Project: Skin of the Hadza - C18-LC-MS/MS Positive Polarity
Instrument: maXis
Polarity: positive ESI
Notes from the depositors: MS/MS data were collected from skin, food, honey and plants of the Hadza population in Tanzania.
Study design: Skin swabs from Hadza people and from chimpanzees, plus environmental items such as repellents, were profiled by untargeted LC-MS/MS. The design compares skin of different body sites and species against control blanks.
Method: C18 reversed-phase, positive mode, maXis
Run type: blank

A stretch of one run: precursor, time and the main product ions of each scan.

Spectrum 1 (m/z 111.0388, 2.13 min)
dominant [> 50 %] | 97.026; 99.014
intermediate [10–50 %] | 77.996; 79.014; 87.002; 88.020; 89.026; 90.010; 97.003; 99.109; 101.111; 102.036; 107.127

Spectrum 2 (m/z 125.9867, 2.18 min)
dominant [> 50 %] | 80.992; 84.958; 102.970; 115.047; 116.965; 124.036
intermediate [10–50 %] | 81.959; 85.110; 96.089; 97.992; 109.031

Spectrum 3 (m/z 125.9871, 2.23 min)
dominant [> 50 %] | 84.961; 98.056; 113.043; 114.949; 124.054
intermediate [10–50 %] | 84.007; 85.049; 108.039; 115.073

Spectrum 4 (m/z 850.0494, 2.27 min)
dominant [> 50 %] | 348.969; 808.009
intermediate [10–50 %] | 227.927; 235.975; 254.110; 312.701; 320.982; 366.917; 397.026; 424.798; 451.943; 512.981; 525.877; 543.956; 554.000; 560.655; 635.982; 640.653; 675.976; 676.958; 679.055; 707.632; 722.438; 725.744; 733.703; 752.237; 754.753; 788.037; 809.006
minor [≤ 10 %] | 112.094; 160.078; 239.839; 367.215; 582.783; 582.817; 681.165

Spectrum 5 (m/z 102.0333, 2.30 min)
dominant [> 50 %] | 84.958; 88.024; 97.028
intermediate [10–50 %] | 100.032

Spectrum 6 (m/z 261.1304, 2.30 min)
dominant [> 50 %] | 261.130
intermediate [10–50 %] | 81.036; 97.992; 98.987; 144.001; 144.993; 149.011; 149.057; 154.203; 157.028; 158.925; 162.010; 163.019; 178.997; 200.016; 203.029; 206.033; 206.945; 213.044; 221.989; 234.867; 237.967; 258.199; 259.084
minor [≤ 10 %] | 124.913; 195.001; 210.224; 211.789; 221.055

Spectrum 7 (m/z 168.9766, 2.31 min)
dominant [> 50 %] | 126.949; 126.972; 146.989; 149.966
intermediate [10–50 %] | 116.964; 141.990; 144.957; 145.955; 148.977; 150.967; 165.977
minor [≤ 10 %] | 121.935

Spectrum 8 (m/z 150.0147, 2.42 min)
dominant [> 50 %] | 90.978; 121.973; 122.015; 132.004; 139.986; 145.072; 150.018
intermediate [10–50 %] | 131.928; 134.992
minor [≤ 10 %] | 136.057

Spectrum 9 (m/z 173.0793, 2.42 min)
dominant [> 50 %] | 114.090; 132.003; 150.014; 173.077
intermediate [10–50 %] | 87.041; 97.991; 127.040; 131.928; 131.949; 132.935; 133.923; 137.968; 149.938; 152.063
minor [≤ 10 %] | 101.107

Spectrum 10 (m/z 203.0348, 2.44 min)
dominant [> 50 %] | 144.000; 162.009
intermediate [10–50 %] | 114.945; 135.974; 138.981; 144.999; 155.060; 160.985; 180.020; 180.963; 181.013; 192.092; 193.207; 196.939
minor [≤ 10 %] | 192.208

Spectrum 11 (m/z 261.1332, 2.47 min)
dominant [> 50 %] | 261.134
intermediate [10–50 %] | 84.960; 98.991; 143.999; 164.004; 179.000; 180.950; 191.013; 197.006; 203.000; 203.029; 203.204; 214.941; 216.120; 219.006; 220.027; 221.002; 221.044; 222.008; 238.033; 239.031; 244.934
minor [≤ 10 %] | 239.954

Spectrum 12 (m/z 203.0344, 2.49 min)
dominant [> 50 %] | 111.119; 143.994; 159.965; 162.007
intermediate [10–50 %] | 101.955; 115.975; 130.017; 130.094; 142.978; 144.998; 155.994; 162.034; 162.959; 168.059; 176.009; 178.976; 180.001
minor [≤ 10 %] | 147.922

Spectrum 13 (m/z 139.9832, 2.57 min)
dominant [> 50 %] | 82.027; 88.020; 139.982
intermediate [10–50 %] | 97.027; 97.992; 112.976; 116.001; 116.966; 121.964; 126.957
minor [≤ 10 %] | 106.040

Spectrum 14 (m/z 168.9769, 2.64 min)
dominant [> 50 %] | 99.100; 105.976; 144.964; 145.962; 146.000; 146.039; 149.972; 150.984; 151.948
intermediate [10–50 %] | 84.958; 116.968; 168.980

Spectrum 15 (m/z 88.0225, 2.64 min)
dominant [> 50 %] | 87.002; 88.021; 88.107; 88.520

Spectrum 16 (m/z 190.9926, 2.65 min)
dominant [> 50 %] | 167.978; 168.979
intermediate [10–50 %] | 80.943; 107.954; 116.969; 139.981; 148.976; 149.951; 149.967; 166.982; 167.042; 167.953; 169.980; 170.044; 172.093; 190.995
minor [≤ 10 %] | 105.974; 108.938; 109.098; 131.089; 133.102; 138.988; 140.016; 140.059; 140.983; 143.997; 162.996

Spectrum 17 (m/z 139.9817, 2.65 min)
dominant [> 50 %] | 82.025; 98.961; 139.984
intermediate [10–50 %] | 80.943; 84.938; 100.036; 112.056; 115.971; 116.966; 117.022; 120.057; 126.972; 130.042

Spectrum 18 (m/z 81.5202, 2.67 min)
dominant [> 50 %] | 79.018

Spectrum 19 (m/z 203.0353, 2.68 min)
dominant [> 50 %] | 84.961; 162.009; 163.002; 179.063; 197.984
intermediate [10–50 %] | 130.085; 131.986; 139.995; 143.993; 153.021; 156.994; 160.967; 161.050; 168.206; 170.028; 178.978; 179.037; 180.025; 183.984; 196.972; 199.003; 199.944
minor [≤ 10 %] | 164.875; 201.256

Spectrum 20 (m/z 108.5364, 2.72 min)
dominant [> 50 %] | 77.997; 86.005; 87.003; 90.945; 96.013; 97.028; 98.986
intermediate [10–50 %] | 98.858; 99.004; 101.045

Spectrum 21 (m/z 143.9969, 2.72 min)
dominant [> 50 %] | 84.958; 91.025; 100.034; 102.970; 103.083; 118.968; 125.988; 127.041; 127.980; 143.997
intermediate [10–50 %] | 116.996; 122.019

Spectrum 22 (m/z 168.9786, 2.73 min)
dominant [> 50 %] | 80.945; 89.056; 126.950; 139.048; 139.978; 140.032; 144.957; 144.983; 149.971; 154.962; 162.007; 168.977
intermediate [10–50 %] | 140.004; 141.980; 145.055; 145.170; 152.966; 157.991

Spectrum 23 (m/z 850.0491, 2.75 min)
dominant [> 50 %] | 83.026; 381.878; 685.068; 724.930; 730.696; 807.997; 809.011; 814.509; 818.964
intermediate [10–50 %] | 231.918; 248.923; 294.987; 339.962; 358.862; 359.955; 392.952; 411.948; 416.751; 472.943; 523.304; 548.645; 563.936; 607.660; 617.823; 623.435; 655.951; 660.052; 683.024; 691.964; 693.985; 701.310; 709.272; 711.233; 726.955; 807.037; 818.185

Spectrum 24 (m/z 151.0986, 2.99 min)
dominant [> 50 %] | 89.056; 94.065; 128.015; 132.002
intermediate [10–50 %] | 104.004; 107.067; 110.005; 110.047; 124.083; 128.929; 141.973; 145.020

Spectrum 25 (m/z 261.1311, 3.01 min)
dominant [> 50 %] | 261.132
intermediate [10–50 %] | 101.109; 124.086; 143.996; 159.071; 159.937; 162.003; 169.961; 172.101; 185.116; 186.113; 195.021; 196.930; 196.997; 197.972; 202.072; 203.039; 204.032; 207.137; 216.971; 220.842; 220.960; 221.052; 235.060; 237.949; 255.100; 256.945; 259.111
minor [≤ 10 %] | 121.044; 257.152

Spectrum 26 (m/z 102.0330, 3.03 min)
dominant [> 50 %] | 79.018; 88.023; 97.029
intermediate [10–50 %] | 84.957; 87.899; 91.028; 100.033
minor [≤ 10 %] | 79.064; 82.022; 87.940; 88.901

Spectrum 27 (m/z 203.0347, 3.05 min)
dominant [> 50 %] | 144.991; 163.014; 175.106
intermediate [10–50 %] | 84.956; 116.001; 119.961; 139.977; 142.978; 143.999; 145.080; 146.111; 159.073; 160.967; 162.009; 178.994; 179.991; 180.012; 185.081
minor [≤ 10 %] | 185.132

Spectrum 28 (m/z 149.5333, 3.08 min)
dominant [> 50 %] | 115.079; 119.048; 132.004; 139.983
intermediate [10–50 %] | 98.969; 122.017; 133.022
minor [≤ 10 %] | 75.978

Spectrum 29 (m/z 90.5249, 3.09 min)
dominant [> 50 %] | 88.022
intermediate [10–50 %] | 78.762; 79.015; 81.519; 85.519
minor [≤ 10 %] | 79.232

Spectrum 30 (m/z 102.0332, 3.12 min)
dominant [> 50 %] | 79.018; 88.023; 97.027
intermediate [10–50 %] | 80.034; 84.961; 89.026; 91.029; 92.982; 97.007; 97.087; 100.031
minor [≤ 10 %] | 100.004; 100.134

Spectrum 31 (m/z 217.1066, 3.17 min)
dominant [> 50 %] | 217.105
intermediate [10–50 %] | 98.993; 112.075; 158.082; 159.013; 159.066; 174.943; 175.935; 177.945; 179.991; 189.970; 191.949; 192.994; 194.946
minor [≤ 10 %] | 148.147; 150.962; 174.964

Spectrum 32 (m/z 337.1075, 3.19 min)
dominant [> 50 %] | 123.115; 157.962; 189.042; 192.072; 220.937; 222.005; 224.054; 236.889; 250.945; 254.104; 261.967; 271.972; 272.992; 276.099; 291.711; 293.998; 294.322; 294.909; 305.869; 308.885; 318.143
intermediate [10–50 %] | 118.087; 231.810; 306.002

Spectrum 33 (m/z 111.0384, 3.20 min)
dominant [> 50 %] | 97.027
intermediate [10–50 %] | 79.017; 87.003; 88.022; 89.022; 90.006; 91.027; 98.030; 99.011; 100.026; 107.024; 108.960; 109.039
minor [≤ 10 %] | 89.056; 96.014; 100.064

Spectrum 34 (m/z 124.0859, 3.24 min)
dominant [> 50 %] | 124.086
intermediate [10–50 %] | 91.022; 97.024; 121.981

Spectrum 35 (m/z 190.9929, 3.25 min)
dominant [> 50 %] | 167.977
intermediate [10–50 %] | 87.043; 98.969; 104.980; 105.964; 107.960; 110.935; 120.967; 130.083; 131.089; 134.999; 139.984; 140.033; 140.980; 144.979; 149.935; 149.967; 149.983; 166.982; 168.184; 168.954; 168.980; 174.183; 190.992
minor [≤ 10 %] | 144.957; 152.102

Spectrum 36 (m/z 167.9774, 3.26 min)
dominant [> 50 %] | 84.959; 125.987; 126.950; 139.986; 141.964; 143.997; 144.961; 149.967; 167.977
intermediate [10–50 %] | 80.942; 102.965; 111.006; 116.899; 116.964; 126.970; 128.021; 135.022; 148.057; 148.968; 150.062; 151.097; 162.004

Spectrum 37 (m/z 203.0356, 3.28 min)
dominant [> 50 %] | 162.010
intermediate [10–50 %] | 84.958; 97.992; 116.979; 130.115; 143.995; 144.992; 160.098; 160.987; 163.001; 171.067; 173.109; 180.014; 180.984; 186.180; 190.988; 196.916; 203.039
minor [≤ 10 %] | 149.007

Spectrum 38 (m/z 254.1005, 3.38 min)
dominant [> 50 %] | 89.060; 98.993; 109.110; 122.017; 133.084; 158.022; 181.846; 194.056; 196.880; 214.015; 219.143; 237.130; 239.148
intermediate [10–50 %] | 163.108; 172.096; 196.991; 212.021; 219.076; 219.211; 237.216

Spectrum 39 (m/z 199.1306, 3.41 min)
dominant [> 50 %] | 199.132
intermediate [10–50 %] | 156.136
minor [≤ 10 %] | 114.972; 143.996; 159.113; 159.970; 176.011; 177.976; 180.951; 180.981; 181.013; 181.964; 183.148; 186.142; 187.087; 191.059; 193.007; 194.967; 194.995; 196.851; 197.010

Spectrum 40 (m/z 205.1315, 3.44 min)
dominant [> 50 %] | 205.134
intermediate [10–50 %] | 84.957; 116.000; 120.078; 130.085; 139.983; 141.978; 144.988; 147.986; 159.982; 162.000; 172.032; 178.118; 182.017; 182.981; 186.956; 187.000
minor [≤ 10 %] | 126.109; 142.018; 200.985
